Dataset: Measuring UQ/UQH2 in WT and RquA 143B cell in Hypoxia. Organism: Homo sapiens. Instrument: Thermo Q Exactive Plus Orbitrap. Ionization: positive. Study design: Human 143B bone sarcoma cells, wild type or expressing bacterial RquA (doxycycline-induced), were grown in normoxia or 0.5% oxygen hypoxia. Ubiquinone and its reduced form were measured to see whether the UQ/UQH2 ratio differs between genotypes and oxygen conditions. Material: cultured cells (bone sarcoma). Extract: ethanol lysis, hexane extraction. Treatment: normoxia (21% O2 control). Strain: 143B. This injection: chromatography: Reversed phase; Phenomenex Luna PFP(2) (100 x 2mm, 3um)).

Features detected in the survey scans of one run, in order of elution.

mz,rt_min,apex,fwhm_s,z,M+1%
906.607,2.91,4.4e4,1,-,-
888.637,2.91,3.7e4,8,-,-
611.541,2.91,3.5e4,5,-,-
633.643,2.92,1.2e5,3,1,40
631.628,2.92,1.0e5,1,-,-
601.521,2.92,7.0e4,5,1,36
647.457,2.92,4.3e4,1,-,-
882.603,2.92,4.6e4,22,-,-
854.555,2.92,3.9e4,3,-,-
828.554,2.93,5.1e4,4,-,-
679.569,2.93,3.2e4,1,-,-
804.556,2.94,5.2e4,1,-,-
849.661,2.94,4.1e4,2,-,-
680.551,2.94,3.4e4,4,-,-
852.684,2.94,4.1e4,2,-,-
828.556,2.95,4.8e4,1,-,-
805.558,2.95,3.2e4,1,-,-
905.595,2.95,4.3e4,15,-,-
760.877,2.95,5.1e4,6,-,-
906.598,2.95,5.0e4,6,1,45
840.657,2.95,1.4e5,1,-,-
846.647,2.96,4.3e4,4,-,-
791.622,2.96,7.9e4,1,-,-
844.634,2.96,4.1e4,1,-,-
613.623,2.97,8.1e4,3,-,-
804.552,2.97,5.0e4,1,-,-
631.636,2.97,3.8e4,1,-,-
888.576,2.97,3.2e4,2,-,-
849.661,2.97,3.8e4,1,-,-
750.626,2.98,1.2e5,2,-,-
860.643,2.98,4.8e4,4,-,-
750.539,2.98,4.0e4,2,-,-
852.683,2.98,3.9e4,1,-,-
829.704,2.98,3.7e4,9,-,-
889.583,2.98,3.2e4,7,-,-
678.567,2.99,1.3e5,28,-,-
631.639,2.99,4.1e4,1,-,-
679.560,2.99,3.5e4,8,-,-
866.657,2.99,5.0e4,2,-,-
731.582,2.99,5.6e4,1,-,-
805.565,2.99,4.0e4,4,-,-
830.554,2.99,3.7e4,1,-,-
844.632,2.99,4.0e4,1,-,-
751.543,2.99,3.4e4,1,-,-
828.683,2.99,3.0e4,3,-,-
760.877,3.00,4.9e4,1,-,-
851.683,3.00,4.0e4,5,-,-
604.610,3.00,3.1e4,6,-,-
750.558,3.01,6.4e4,1,-,-
854.559,3.01,5.2e4,7,-,-
849.657,3.02,3.9e4,2,-,-
828.699,3.02,4.0e4,5,-,-
805.551,3.02,4.5e4,1,-,-
613.610,3.02,4.0e4,1,-,-
759.581,3.02,1.1e5,13,-,-
760.359,3.03,8.2e4,2,-,-
828.700,3.04,4.2e4,1,-,-
616.631,3.04,3.2e4,4,-,-
805.565,3.04,4.0e4,2,-,-
631.623,3.04,4.1e4,5,-,-
740.551,3.05,7.4e4,39,-,-
760.876,3.05,5.3e4,5,-,-
888.573,3.05,3.7e4,4,-,-
829.559,3.05,3.5e4,24,-,-
791.572,3.05,7.6e4,1,-,-
849.671,3.06,4.9e4,5,-,-
844.641,3.06,4.9e4,3,-,-
906.599,3.06,4.0e4,14,-,-
611.540,3.06,3.7e4,10,-,-
851.666,3.06,3.2e4,1,-,-
846.646,3.06,4.7e4,4,-,-
716.557,3.06,3.8e4,13,-,-
856.583,3.06,3.6e4,12,-,-
664.447,3.06,6.4e4,1,-,-
647.457,3.06,5.4e4,1,-,-
805.565,3.06,4.3e4,3,-,-
852.670,3.06,4.3e4,4,-,-
613.609,3.07,3.6e4,2,-,-
604.537,3.08,3.9e4,1,-,-
613.624,3.08,5.7e4,4,-,-
863.636,3.08,7.2e4,2,-,-
860.641,3.08,6.2e4,21,-,-
694.564,3.08,4.0e4,1,-,-
845.624,3.08,3.1e4,16,-,-
846.650,3.08,4.3e4,1,-,-
888.574,3.08,3.5e4,1,-,-
828.554,3.09,5.2e4,26,-,-
631.637,3.09,4.2e4,2,-,-
851.668,3.09,3.5e4,1,-,-
844.632,3.09,5.3e4,7,-,-
694.570,3.09,4.3e4,11,-,-
604.610,3.10,3.0e4,5,-,-
714.677,3.11,1.0e5,4,1,48
905.595,3.11,4.0e4,8,-,-
613.611,3.11,3.0e4,1,-,-
846.644,3.11,5.2e4,4,-,-
600.607,3.11,3.6e4,12,-,-
679.560,3.12,3.6e4,11,-,-
853.676,3.12,3.1e4,10,-,-
723.546,3.12,8.7e4,2,-,-
